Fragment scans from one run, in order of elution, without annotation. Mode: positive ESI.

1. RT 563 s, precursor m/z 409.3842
m/e,Abundance
82.0738,22.5
91.0145,36.0
135.0609,51.4
163.1718,34.2
207.1908,23.4
209.9620,27.9
256.9101,45.1
271.0842,100.0
272.0846,34.2
275.1830,32.4
291.8247,36.9
297.0240,40.5
323.9820,31.5
339.1128,22.5
343.3523,38.7
355.7105,38.7
365.0170,21.6
367.3596,36.0
371.3226,27.0
387.4424,20.7
407.0471,46.8
407.3522,84.7
407.4408,32.4
407.4890,22.5
409.3837,36.0

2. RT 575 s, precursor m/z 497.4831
m/e,Abundance
217.2026,50.7
227.0446,44.8
288.2132,67.2
307.3747,71.6
338.3797,31.3
344.0642,62.7
379.1968,56.7
430.3438,61.2
442.9089,67.2
442.9885,41.8
459.1414,35.8
459.1755,100.0
463.4808,61.2
465.4112,53.7
467.5737,50.7
475.5053,53.7
492.4959,37.3
495.4880,52.2

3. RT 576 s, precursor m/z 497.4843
m/e,Abundance
127.1589,42.5
175.1085,60.3
214.2730,65.8
216.8155,57.5
227.0573,69.9
315.1360,53.4
315.3582,53.4
320.8039,41.1
360.1731,34.3
415.6715,34.3
417.2070,35.6
429.2667,45.2
429.5142,43.8
440.3738,42.5
441.0759,34.3
441.9877,56.2
455.5145,41.1
466.4982,46.6
475.7440,39.7
487.9828,34.3
495.0746,42.5
495.1366,41.1
495.4343,47.9
495.4821,41.1
495.5974,100.0
495.7835,43.8

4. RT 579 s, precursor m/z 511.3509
m/e,Abundance
128.9362,6.6
133.1470,4.3
134.0903,6.5
143.0010,100.0
187.2306,4.4
195.0541,4.6
211.0513,4.3
214.2092,5.9
222.1919,6.6
311.1486,5.1
344.0167,4.2
407.8724,4.4
465.7812,5.3
473.5720,4.4
488.8809,6.2
509.5562,4.9
509.6821,4.0

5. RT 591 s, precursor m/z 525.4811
m/e,Abundance
191.1260,73.7
209.0377,80.7
250.2568,71.9
315.0026,75.4
316.7251,100.0
345.9777,31.6
346.2887,42.1
349.6521,15.8
355.1588,21.0
396.0581,54.4
401.0641,57.9
412.9682,73.7
415.8771,49.1
419.7130,40.3
424.6977,63.1
438.1897,40.3
458.0605,68.4
511.2726,29.8
513.5115,47.4
515.8593,29.8
522.3704,31.6
522.6024,36.8
523.2668,42.1
523.3651,78.9
523.4171,73.7
523.5973,57.9

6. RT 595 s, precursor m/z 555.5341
m/e,Abundance
142.9696,62.0
211.1036,46.8
218.9601,45.6
271.0400,86.1
281.9944,41.8
283.0013,58.2
315.0743,50.6
319.2782,58.2
321.1552,62.0
352.0691,55.7
354.0923,46.8
366.8073,44.3
386.6621,46.8
472.3174,49.3
512.4033,54.4
514.3851,45.6
524.5144,56.9
530.4982,63.3
538.6895,50.6
552.4731,88.6
552.5070,50.6
553.1752,74.7
553.4093,48.1
553.4784,75.9
553.5352,100.0
553.5538,87.4
553.6873,46.8
553.8261,81.0

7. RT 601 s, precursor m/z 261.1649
m/e,Abundance
162.9970,8.6
174.1171,100.0
174.1434,15.5
211.1498,19.0
259.1135,79.3

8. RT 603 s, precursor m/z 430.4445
m/e,Abundance
124.8653,76.8
146.8294,8.7
150.8132,78.3
216.1794,52.2
238.9339,63.7
245.8586,63.7
269.2472,59.4
277.0023,57.9
279.2259,43.5
286.1554,78.3
309.2775,49.3
311.2978,100.0
331.9265,52.2
365.1585,60.9
392.1813,37.7
393.1080,50.7
409.7502,8.7
415.3201,59.4
427.3789,52.2
428.3777,78.3

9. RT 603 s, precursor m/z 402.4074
m/e,Abundance
243.7910,13.0
244.2480,38.9
249.1178,58.4
283.2637,55.8
283.2691,100.0
320.8068,50.6
323.2531,44.2
341.0453,54.5
357.3553,49.3
386.2841,41.6
399.3074,41.6
400.1509,41.6
400.3340,57.1
400.4097,58.4

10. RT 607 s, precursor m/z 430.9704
m/e,Abundance
158.9650,15.2
161.0226,11.6
181.9850,7.3
197.1871,10.4
226.8596,7.8
226.9522,100.0
226.9984,8.1
227.9566,9.5
228.9476,10.4
296.9954,7.6
320.8711,7.6
362.9323,10.7
391.2874,8.5
428.3918,5.0
429.2036,10.9
429.2613,9.2
429.3172,27.2

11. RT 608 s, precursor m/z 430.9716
m/e,Abundance
90.9772,15.9
134.9300,13.6
149.1006,20.5
158.9612,21.4
226.9536,100.0
227.0103,12.7
227.0883,18.6
227.2554,10.0
227.9558,18.2
228.1331,10.5
256.9663,16.4
290.9061,16.4
362.9425,13.6
389.2719,14.1
390.0183,17.7
428.3686,17.3
428.3974,12.3
429.2347,21.4
429.3269,17.3
429.3618,19.1

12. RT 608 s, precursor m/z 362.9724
m/e,Abundance
158.9660,13.0
158.9892,20.1
195.1281,16.1
224.8088,6.4
226.9492,100.0
227.2053,11.4
280.3156,15.4
292.9088,8.4
294.9456,10.7
295.9102,13.0
312.8381,9.4
313.9126,16.4
345.2420,17.7
360.3614,4.0
361.0606,13.7
361.1421,19.1
361.1741,24.1
361.3696,16.7

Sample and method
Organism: Homo sapiens
Acquired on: maXis
Sample: extract: ethanol-water (1:1); method: electrospray ionization (positive), C18 reverse phase, maXis Impact; clinical group: healthy; material: skin swab
Project: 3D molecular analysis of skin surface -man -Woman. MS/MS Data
